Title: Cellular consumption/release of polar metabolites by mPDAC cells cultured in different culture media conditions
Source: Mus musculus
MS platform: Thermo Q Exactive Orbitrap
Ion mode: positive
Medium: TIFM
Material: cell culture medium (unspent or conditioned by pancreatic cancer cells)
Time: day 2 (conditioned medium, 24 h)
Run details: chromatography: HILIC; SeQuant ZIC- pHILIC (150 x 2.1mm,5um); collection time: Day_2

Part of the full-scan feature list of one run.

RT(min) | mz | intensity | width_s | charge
8.12 | 75.486 | 1.1e5 | 7 | -
8.14 | 170.093 | 2.9e5 | 13 | -
8.14 | 614.191 | 1.9e5 | 11 | -
8.14 | 553.803 | 1.8e5 | 5 | -
8.14 | 526.193 | 1.5e5 | 7 | -
8.14 | 181.109 | 1.4e5 | 12 | -
8.14 | 123.056 | 1.2e5 | 16 | -
8.14 | 146.713 | 9.0e4 | 12 | -
8.16 | 139.098 | 9.6e5 | 11 | -
8.16 | 122.072 | 7.1e5 | 12 | -
8.16 | 556.234 | 5.2e5 | 12 | -
8.16 | 448.124 | 5.1e5 | 13 | -
8.16 | 667.303 | 4.5e5 | 7 | -
8.16 | 140.082 | 4.1e5 | 15 | -
8.16 | 343.147 | 3.5e5 | 12 | -
8.16 | 505.263 | 3.5e5 | 9 | -
8.16 | 250.052 | 2.8e5 | 16 | -
8.16 | 675.288 | 2.7e5 | 9 | -
8.16 | 638.043 | 2.4e5 | 8 | -
8.16 | 163.098 | 2.4e5 | 12 | -
8.16 | 666.306 | 2.2e5 | 8 | -
8.16 | 674.289 | 2.1e5 | 9 | -
8.16 | 504.266 | 1.9e5 | 8 | -
8.16 | 342.195 | 1.7e5 | 11 | -
8.16 | 104.061 | 1.7e5 | 11 | -
8.16 | 508.221 | 1.5e5 | 7 | -
8.16 | 353.125 | 1.3e5 | 12 | -
8.16 | 167.121 | 1.3e5 | 15 | -
8.16 | 230.167 | 1.1e5 | 6 | -
8.16 | 691.170 | 9.3e4 | 6 | -
8.16 | 73.084 | 6.8e4 | 9 | -
8.18 | 322.168 | 5.6e5 | 11 | -
8.18 | 212.140 | 4.4e5 | 150 | -
8.18 | 337.161 | 3.5e5 | 14 | -
8.18 | 360.124 | 3.0e5 | 8 | -
8.18 | 503.242 | 2.7e5 | 9 | -
8.18 | 366.187 | 2.3e5 | 13 | -
8.18 | 145.098 | 1.9e5 | 19 | -
8.18 | 176.140 | 1.6e5 | 14 | -
8.18 | 123.103 | 1.5e5 | 13 | -
8.18 | 613.193 | 1.4e5 | 9 | -
8.18 | 140.069 | 1.4e5 | 11 | -
8.18 | 173.137 | 1.3e5 | 15 | -
8.18 | 205.905 | 1.2e5 | 11 | -
8.18 | 609.235 | 1.0e5 | 11 | -
8.18 | 98.072 | 6.9e4 | 15 | -
8.20 | 449.120 | 7.5e5 | 14 | -
8.20 | 172.117 | 6.6e5 | 174 | -
8.20 | 223.108 | 6.3e5 | 15 | 1
8.20 | 367.128 | 5.2e5 | 12 | -
8.20 | 193.095 | 2.5e5 | 13 | -
8.20 | 338.191 | 1.8e5 | 12 | -
8.20 | 287.143 | 1.3e5 | 11 | -
8.20 | 443.141 | 1.3e5 | 7 | -
8.20 | 668.736 | 9.8e4 | 8 | -
8.20 | 76.076 | 8.8e4 | 11 | -
8.20 | 196.049 | 8.8e4 | 8 | -
8.22 | 444.165 | 8.1e5 | 14 | -
8.22 | 147.045 | 7.2e5 | 13 | 1
8.22 | 261.122 | 6.1e5 | 50 | 1
8.22 | 123.044 | 5.9e5 | 13 | -
8.22 | 278.097 | 4.7e5 | 19 | -
8.22 | 443.169 | 3.4e5 | 18 | -
8.22 | 305.154 | 3.1e5 | 11 | -
8.22 | 423.124 | 3.0e5 | 11 | -
8.22 | 391.163 | 2.3e5 | 14 | -
8.22 | 275.104 | 2.2e5 | 16 | -
8.22 | 393.170 | 2.1e5 | 12 | -
8.22 | 357.071 | 2.0e5 | 20 | -
8.22 | 216.067 | 1.6e5 | 16 | -
8.22 | 206.082 | 1.3e5 | 8 | -
8.22 | 425.231 | 1.2e5 | 11 | -
8.22 | 244.192 | 1.2e5 | 11 | -
8.22 | 603.162 | 1.1e5 | 9 | -
8.22 | 365.191 | 1.0e5 | 5 | -
8.22 | 177.117 | 9.3e4 | 11 | -
8.22 | 166.087 | 9.3e4 | 11 | -
8.22 | 647.459 | 8.6e4 | 6 | -
8.22 | 245.150 | 8.3e4 | 11 | -
8.24 | 258.053 | 4.0e5 | 19 | -
8.24 | 426.228 | 2.9e5 | 16 | -
8.24 | 119.050 | 1.9e5 | 12 | -
8.24 | 271.143 | 1.8e5 | 15 | -
8.24 | 337.148 | 1.5e5 | 16 | -
8.24 | 495.138 | 1.3e5 | 15 | -
8.24 | 280.093 | 1.2e5 | 12 | -
8.24 | 692.168 | 1.2e5 | 11 | -
8.24 | 170.118 | 1.1e5 | 7 | -
8.24 | 300.023 | 1.0e5 | 12 | -
8.24 | 200.165 | 1.0e5 | 12 | -
8.24 | 188.071 | 1.0e5 | 9 | -
8.24 | 330.179 | 9.9e4 | 8 | -
8.24 | 266.101 | 8.8e4 | 9 | -
8.24 | 281.090 | 8.7e4 | 7 | -
8.24 | 164.071 | 8.4e4 | 6 | -
8.26 | 527.098 | 2.7e5 | 18 | -
8.26 | 226.046 | 2.6e5 | 15 | -
8.26 | 262.067 | 1.9e5 | 16 | -
8.26 | 212.087 | 1.4e5 | 7 | -
8.26 | 300.244 | 9.7e4 | 9 | -
8.27 | 362.026 | 5.5e5 | 25 | -
8.27 | 305.177 | 4.1e5 | 20 | -
8.27 | 183.079 | 1.5e5 | 13 | -
8.27 | 285.049 | 1.3e5 | 14 | -
8.27 | 305.035 | 7.0e4 | 7 | -
8.29 | 291.169 | 5.9e5 | 22 | -
8.29 | 283.053 | 5.6e5 | 21 | -
8.29 | 182.073 | 2.7e5 | 13 | -
8.29 | 172.097 | 1.3e5 | 12 | -
8.29 | 238.181 | 1.2e5 | 13 | -
8.29 | 215.095 | 1.1e5 | 9 | -
8.29 | 104.067 | 1.1e5 | 8 | -
8.29 | 170.129 | 1.0e5 | 6 | -
8.29 | 310.311 | 9.5e4 | 8 | -
8.29 | 281.098 | 7.2e4 | 8 | -
8.29 | 89.079 | 6.1e4 | 5 | -
8.31 | 244.080 | 2.5e5 | 20 | -
8.31 | 280.166 | 1.7e5 | 9 | -
8.31 | 361.030 | 1.1e5 | 13 | -
8.31 | 384.008 | 1.1e5 | 7 | -
8.31 | 384.323 | 1.0e5 | 12 | -
8.33 | 267.119 | 4.0e5 | 13 | -
8.33 | 148.097 | 3.9e5 | 55 | -
8.33 | 250.140 | 2.4e5 | 11 | -
8.33 | 195.122 | 1.9e5 | 18 | -
8.35 | 283.123 | 2.2e5 | 94 | -
8.37 | 137.083 | 4.1e5 | 18 | -
8.37 | 315.159 | 3.6e5 | 13 | -
8.37 | 164.067 | 1.9e5 | 15 | -
8.37 | 129.066 | 1.5e5 | 8 | -
8.39 | 159.449 | 3.0e5 | 6 | -
8.39 | 134.082 | 2.9e5 | 41 | -
8.41 | 327.184 | 5.8e5 | 12 | -
8.41 | 204.087 | 4.5e5 | 8 | -
8.41 | 85.205 | 1.8e5 | 10 | -
8.43 | 424.008 | 9.3e5 | 8 | -
8.43 | 166.098 | 4.8e5 | 141 | -
8.43 | 523.458 | 4.0e5 | 12 | -
8.43 | 148.043 | 4.0e5 | 12 | -
8.43 | 192.272 | 3.2e5 | 6 | -
8.43 | 92.483 | 3.2e5 | 7 | -
8.43 | 320.608 | 3.1e5 | 13 | -
8.45 | 221.126 | 8.0e5 | 18 | -
8.45 | 638.048 | 7.8e5 | 13 | -
8.45 | 169.136 | 7.4e5 | 12 | -
8.45 | 668.135 | 4.2e5 | 5 | -
8.45 | 469.808 | 3.7e5 | 14 | -
8.45 | 85.029 | 3.4e5 | 11 | -
8.45 | 245.197 | 3.4e5 | 11 | -
8.45 | 128.710 | 3.3e5 | 13 | -
8.45 | 100.112 | 3.2e5 | 15 | -
8.45 | 250.890 | 3.1e5 | 13 | -
8.45 | 133.074 | 3.0e5 | 12 | -
8.45 | 115.618 | 2.9e5 | 17 | -
8.45 | 121.901 | 2.8e5 | 8 | -
8.45 | 73.610 | 2.7e5 | 13 | -
8.45 | 271.362 | 2.6e5 | 12 | -
8.45 | 79.115 | 2.5e5 | 14 | -
8.45 | 226.141 | 2.5e5 | 11 | -
8.45 | 127.087 | 2.5e5 | 112 | -
8.45 | 109.810 | 2.3e5 | 11 | -
8.45 | 85.261 | 2.3e5 | 12 | -
8.45 | 78.775 | 2.2e5 | 12 | -
8.45 | 257.150 | 2.1e5 | 10 | -
8.45 | 108.151 | 2.1e5 | 14 | -
8.45 | 71.804 | 2.0e5 | 12 | -
8.45 | 98.805 | 1.9e5 | 7 | -
8.45 | 98.002 | 1.9e5 | 10 | -
8.45 | 93.019 | 1.8e5 | 17 | -
8.47 | 159.568 | 5.6e5 | 11 | -
8.47 | 102.092 | 5.1e5 | 11 | -
8.47 | 350.417 | 4.2e5 | 14 | -
8.47 | 159.451 | 4.0e5 | 8 | -
8.47 | 586.860 | 3.8e5 | 13 | -
8.47 | 753.773 | 3.3e5 | 14 | -
8.47 | 115.971 | 3.2e5 | 14 | -
8.47 | 384.581 | 3.2e5 | 14 | -
8.47 | 173.116 | 3.1e5 | 7 | -
8.47 | 97.533 | 2.8e5 | 10 | -
8.47 | 130.864 | 2.7e5 | 12 | -
8.47 | 384.158 | 2.7e5 | 15 | -
8.47 | 113.241 | 2.6e5 | 14 | -
8.47 | 411.560 | 2.6e5 | 11 | -
8.47 | 301.952 | 2.6e5 | 14 | -
8.47 | 82.647 | 2.5e5 | 12 | -
8.47 | 88.810 | 2.5e5 | 10 | -
8.47 | 107.608 | 2.5e5 | 12 | -
8.47 | 341.051 | 2.4e5 | 17 | -
8.47 | 109.809 | 2.4e5 | 14 | -
8.47 | 469.816 | 2.4e5 | 12 | -
8.47 | 136.105 | 2.3e5 | 13 | -
8.47 | 106.000 | 2.3e5 | 14 | -
8.47 | 74.217 | 2.1e5 | 12 | -
8.47 | 85.201 | 1.9e5 | 15 | -
8.47 | 81.563 | 1.8e5 | 15 | -
8.47 | 87.603 | 1.8e5 | 15 | -
8.49 | 662.504 | 5.0e5 | 10 | -
8.49 | 523.468 | 4.5e5 | 11 | -
8.49 | 184.731 | 3.6e5 | 12 | -
8.49 | 294.448 | 3.5e5 | 14 | -
8.49 | 264.963 | 3.4e5 | 13 | -
8.49 | 165.626 | 3.2e5 | 13 | -
8.49 | 92.482 | 3.1e5 | 12 | -
8.49 | 144.157 | 3.1e5 | 12 | -
8.49 | 256.783 | 3.0e5 | 12 | -
8.49 | 221.040 | 3.0e5 | 15 | -
8.49 | 155.739 | 3.0e5 | 10 | -
8.49 | 168.776 | 2.9e5 | 12 | -
8.49 | 216.327 | 2.8e5 | 15 | -
8.49 | 287.219 | 2.8e5 | 11 | -
8.49 | 119.329 | 2.7e5 | 12 | -
8.49 | 149.338 | 2.7e5 | 14 | -
8.49 | 277.200 | 2.6e5 | 55 | -
8.49 | 167.040 | 2.6e5 | 20 | -
8.49 | 237.908 | 2.6e5 | 13 | -
8.49 | 94.786 | 2.5e5 | 15 | -
8.49 | 104.427 | 2.5e5 | 14 | -
8.49 | 74.852 | 2.4e5 | 14 | -
8.49 | 152.033 | 2.4e5 | 17 | -
8.49 | 98.823 | 2.4e5 | 18 | -
8.49 | 111.506 | 2.3e5 | 14 | -
8.49 | 89.217 | 2.3e5 | 15 | -
8.49 | 121.251 | 2.2e5 | 11 | -
8.49 | 125.920 | 2.1e5 | 17 | -
8.49 | 75.486 | 2.0e5 | 12 | -
8.49 | 86.420 | 1.9e5 | 17 | -
8.49 | 94.340 | 1.8e5 | 10 | -
8.49 | 70.637 | 1.5e5 | 11 | -
8.51 | 159.509 | 7.7e5 | 12 | -
8.51 | 86.060 | 6.0e5 | 27 | -
8.51 | 865.328 | 4.3e5 | 15 | -
8.51 | 232.649 | 3.0e5 | 14 | -
8.51 | 360.178 | 2.1e5 | 18 | -
8.51 | 74.225 | 2.0e5 | 7 | -
8.51 | 81.207 | 1.9e5 | 10 | -
8.53 | 279.102 | 5.1e5 | 13 | -
8.53 | 437.017 | 2.5e5 | 6 | -
8.55 | 156.077 | 6.9e5 | 32 | -
8.55 | 175.108 | 2.6e5 | 10 | -
8.55 | 136.043 | 1.7e5 | 8 | -
8.57 | 386.133 | 2.9e5 | 8 | -
8.57 | 137.083 | 2.6e5 | 10 | -
8.57 | 152.945 | 1.9e5 | 5 | -
8.57 | 155.107 | 1.8e5 | 7 | -
8.59 | 128.954 | 5.2e5 | 35 | -
8.59 | 398.173 | 1.8e5 | 6 | -
8.61 | 223.158 | 4.2e5 | 70 | -
8.61 | 203.053 | 4.0e5 | 11 | -
8.61 | 295.173 | 3.0e5 | 13 | -
8.61 | 147.023 | 1.6e5 | 6 | -
8.61 | 330.171 | 1.6e5 | 12 | -
8.61 | 244.080 | 1.2e5 | 8 | -
8.61 | 362.027 | 9.4e4 | 6 | -
8.63 | 448.195 | 3.5e5 | 12 | -
8.63 | 165.114 | 2.4e5 | 45 | -
8.63 | 230.140 | 1.5e5 | 11 | -
8.63 | 123.041 | 1.5e5 | 23 | -
8.65 | 193.134 | 2.1e5 | 44 | -
8.65 | 104.067 | 1.4e5 | 8 | -
8.65 | 322.911 | 1.3e5 | 18 | -
8.65 | 302.148 | 1.1e5 | 19 | -
8.65 | 299.204 | 8.5e4 | 19 | -
8.67 | 86.060 | 3.8e5 | 18 | -
8.67 | 185.093 | 2.4e5 | 32 | -
8.67 | 164.067 | 2.2e5 | 24 | -
8.67 | 186.650 | 1.8e5 | 6 | -
8.67 | 123.056 | 1.0e5 | 32 | -
8.67 | 285.225 | 9.0e4 | 11 | -
8.67 | 150.059 | 7.1e4 | 19 | -
8.67 | 950.712 | 6.9e4 | 11 | -
8.67 | 215.035 | 6.4e4 | 8 | -
8.67 | 256.176 | 5.5e4 | 25 | -
8.69 | 154.044 | 9.4e5 | 12 | -
8.69 | 193.053 | 7.2e5 | 12 | -
8.69 | 170.067 | 6.1e5 | 12 | -
8.69 | 180.116 | 4.3e5 | 16 | -
8.69 | 145.098 | 3.1e5 | 19 | -
8.69 | 372.292 | 3.0e5 | 14 | -
8.69 | 137.083 | 2.1e5 | 12 | -
8.69 | 159.503 | 1.4e5 | 8 | -
8.69 | 238.181 | 1.3e5 | 41 | -
8.69 | 136.097 | 8.8e4 | 8 | -
8.69 | 222.113 | 8.7e4 | 38 | -
8.69 | 253.160 | 7.0e4 | 8 | -
8.69 | 228.124 | 6.7e4 | 22 | -
8.69 | 162.081 | 5.2e4 | 10 | -
8.69 | 176.483 | 4.6e4 | 8 | -
8.71 | 173.066 | 8.6e5 | 12 | -
8.71 | 254.164 | 6.9e5 | 16 | -
8.71 | 149.027 | 5.1e5 | 11 | -
8.71 | 143.082 | 5.0e5 | 16 | -
8.71 | 188.036 | 4.4e5 | 11 | -
8.71 | 354.337 | 2.4e5 | 6 | -
8.71 | 400.245 | 1.9e5 | 29 | -
8.71 | 313.177 | 1.5e5 | 28 | -
8.71 | 212.085 | 1.5e5 | 14 | -
8.71 | 172.070 | 1.4e5 | 8 | -
8.71 | 176.140 | 1.3e5 | 12 | -
8.71 | 173.075 | 1.2e5 | 13 | -
8.71 | 168.947 | 9.2e4 | 16 | -
8.71 | 76.031 | 9.2e4 | 8 | -
8.71 | 279.160 | 8.0e4 | 23 | -
8.71 | 162.077 | 7.9e4 | 20 | -
8.71 | 131.118 | 6.6e4 | 6 | -
8.71 | 106.972 | 6.6e4 | 11 | -
8.71 | 350.327 | 5.9e4 | 10 | -
8.71 | 189.149 | 5.5e4 | 22 | -
8.73 | 336.327 | 1.0e5 | 29 | -
8.73 | 164.092 | 9.3e4 | 19 | -
8.73 | 168.069 | 5.8e4 | 32 | -
8.73 | 316.189 | 5.8e4 | 14 | -
8.73 | 405.200 | 4.9e4 | 18 | -
8.75 | 104.067 | 2.2e5 | 12 | -
8.75 | 252.140 | 2.2e5 | 16 | -
8.75 | 142.135 | 1.6e5 | 18 | -
8.75 | 213.160 | 7.0e4 | 16 | -
8.75 | 297.218 | 6.4e4 | 18 | -
8.75 | 171.105 | 6.2e4 | 14 | -
8.75 | 522.874 | 5.0e4 | 20 | -
8.75 | 237.129 | 5.0e4 | 20 | -
8.75 | 234.919 | 5.0e4 | 10 | -
8.75 | 170.093 | 4.8e4 | 14 | -
8.75 | 506.438 | 3.9e4 | 17 | -
8.77 | 185.065 | 3.0e5 | 12 | -
8.77 | 424.010 | 1.2e5 | 5 | -
8.77 | 306.182 | 7.8e4 | 13 | -
8.77 | 105.068 | 7.1e4 | 11 | -
8.79 | 243.110 | 3.7e5 | 17 | 1
8.79 | 247.106 | 1.8e5 | 13 | -
8.79 | 319.172 | 8.0e4 | 8 | -
8.79 | 89.079 | 7.3e4 | 19 | -
8.79 | 173.129 | 6.0e4 | 18 | -
8.79 | 203.103 | 5.6e4 | 24 | -
8.79 | 318.301 | 5.2e4 | 11 | -
8.79 | 114.788 | 4.5e4 | 10 | -
8.81 | 234.118 | 1.6e5 | 12 | -
8.81 | 217.111 | 1.3e5 | 12 | -
8.81 | 159.510 | 1.1e5 | 10 | -
8.81 | 951.046 | 9.4e4 | 13 | -
8.81 | 198.113 | 8.6e4 | 24 | -
8.81 | 163.083 | 7.6e4 | 11 | -
8.81 | 208.134 | 5.8e4 | 23 | -
8.81 | 468.390 | 5.3e4 | 18 | -
8.81 | 171.121 | 4.5e4 | 22 | -
8.81 | 159.449 | 4.4e4 | 19 | -
8.81 | 153.078 | 4.1e4 | 8 | -
8.83 | 168.077 | 3.6e5 | 16 | -
8.83 | 186.088 | 2.1e5 | 25 | -
8.83 | 150.634 | 1.8e5 | 12 | -
8.83 | 950.934 | 1.4e5 | 17 | -
8.83 | 228.100 | 1.2e5 | 12 | -
8.83 | 174.097 | 8.4e4 | 16 | -
8.83 | 180.045 | 8.1e4 | 14 | -
8.83 | 213.124 | 7.9e4 | 23 | -
8.83 | 192.144 | 7.4e4 | 11 | -
8.83 | 217.119 | 7.0e4 | 31 | -
8.83 | 335.011 | 6.6e4 | 7 | -
8.83 | 155.082 | 4.6e4 | 20 | -
8.83 | 127.922 | 4.0e4 | 11 | -
8.83 | 243.135 | 3.9e4 | 10 | -
8.83 | 228.233 | 3.9e4 | 28 | -
8.85 | 279.120 | 1.4e5 | 13 | -
8.85 | 139.018 | 1.3e5 | 26 | -
8.85 | 211.130 | 1.2e5 | 13 | -
8.85 | 203.115 | 1.2e5 | 17 | -
8.85 | 189.088 | 9.4e4 | 17 | -
8.85 | 129.103 | 8.5e4 | 35 | -
8.85 | 162.134 | 6.6e4 | 8 | -
8.85 | 154.117 | 6.3e4 | 8 | -
8.85 | 181.100 | 5.1e4 | 5 | -
8.85 | 326.197 | 4.2e4 | 14 | -
8.87 | 289.153 | 4.7e5 | 12 | -
8.87 | 263.136 | 1.7e5 | 10 | -
8.87 | 180.087 | 1.7e5 | 22 | -
8.87 | 300.260 | 1.6e5 | 13 | -
8.87 | 158.057 | 1.2e5 | 11 | -
8.87 | 247.130 | 1.2e5 | 13 | -
8.87 | 280.154 | 1.1e5 | 14 | -
8.87 | 680.480 | 6.6e4 | 22 | -
8.87 | 266.127 | 6.3e4 | 10 | -
8.87 | 104.076 | 6.1e4 | 11 | -
8.87 | 300.203 | 5.7e4 | 18 | -
8.87 | 360.325 | 5.5e4 | 17 | -
8.87 | 138.092 | 4.5e4 | 18 | -
8.87 | 104.081 | 4.3e4 | 6 | -
8.87 | 276.145 | 4.1e4 | 20 | -
8.87 | 380.338 | 3.9e4 | 6 | -
8.87 | 523.469 | 3.9e4 | 11 | -
8.89 | 147.077 | 8.1e4 | 13 | -
8.89 | 334.140 | 7.9e4 | 8 | -
8.89 | 272.127 | 7.2e4 | 11 | -
8.89 | 198.190 | 5.8e4 | 10 | -
8.89 | 292.153 | 5.8e4 | 10 | -
8.89 | 216.124 | 5.4e4 | 19 | -
8.89 | 208.128 | 4.9e4 | 22 | -
8.89 | 222.098 | 4.9e4 | 10 | -
8.89 | 178.108 | 4.4e4 | 10 | -
8.91 | 205.069 | 2.8e5 | 13 | -
8.91 | 212.114 | 1.4e5 | 11 | -
8.91 | 197.151 | 9.8e4 | 8 | -
